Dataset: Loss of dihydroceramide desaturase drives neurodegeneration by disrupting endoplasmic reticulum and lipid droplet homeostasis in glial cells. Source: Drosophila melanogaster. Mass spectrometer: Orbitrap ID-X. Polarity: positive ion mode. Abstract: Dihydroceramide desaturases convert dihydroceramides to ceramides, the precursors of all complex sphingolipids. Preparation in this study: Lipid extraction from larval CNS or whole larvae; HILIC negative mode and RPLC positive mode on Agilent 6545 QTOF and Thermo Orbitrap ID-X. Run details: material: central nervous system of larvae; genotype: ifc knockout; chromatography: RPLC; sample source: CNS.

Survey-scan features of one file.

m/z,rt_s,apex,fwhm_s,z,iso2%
560.521,1059,5.1e4,12,1,-
288.922,1059,4.6e4,29,-,-
610.625,1059,8.9e4,16,1,-
640.663,1060,7.6e4,11,-,-
702.543,1060,8.9e4,6,1,-
539.542,1061,6.5e4,12,-,-
264.899,1062,4.6e4,27,-,-
710.593,1064,6.1e4,6,1,-
738.624,1064,4.1e4,5,1,-
208.181,1064,3.2e4,22,-,-
537.395,1065,2.0e5,5,1,5
532.439,1065,1.5e5,6,1,6
515.413,1065,1.2e5,6,-,-
616.533,1065,3.0e4,5,1,-
602.518,1066,6.4e4,6,1,-
516.416,1066,4.0e4,6,-,-
573.466,1066,3.0e4,6,-,-
810.598,1067,1.5e5,8,1,15
531.408,1068,7.0e4,2,1,-
618.513,1068,3.4e4,2,-,-
576.466,1068,3.0e4,2,-,-
595.588,1068,9.1e4,18,1,-
918.476,1068,5.3e4,8,-,-
543.342,1068,4.9e4,9,-,-
968.450,1068,4.2e4,8,1,-
895.576,1068,3.7e4,8,1,-
805.679,1068,2.0e5,6,1,19
833.500,1068,1.9e5,8,1,-
1408.109,1068,1.4e5,5,1,43
902.504,1068,9.9e4,6,1,-
924.486,1068,8.7e4,7,-,-
810.493,1068,8.3e4,6,1,-
946.468,1068,7.7e4,7,-,-
880.522,1068,6.1e4,6,1,-
827.483,1068,6.1e4,7,1,-
1452.072,1068,5.5e4,5,1,46
805.500,1068,5.1e4,6,1,-
895.470,1068,3.8e4,7,1,-
1474.055,1068,3.8e4,4,1,-
891.458,1068,3.1e4,9,1,-
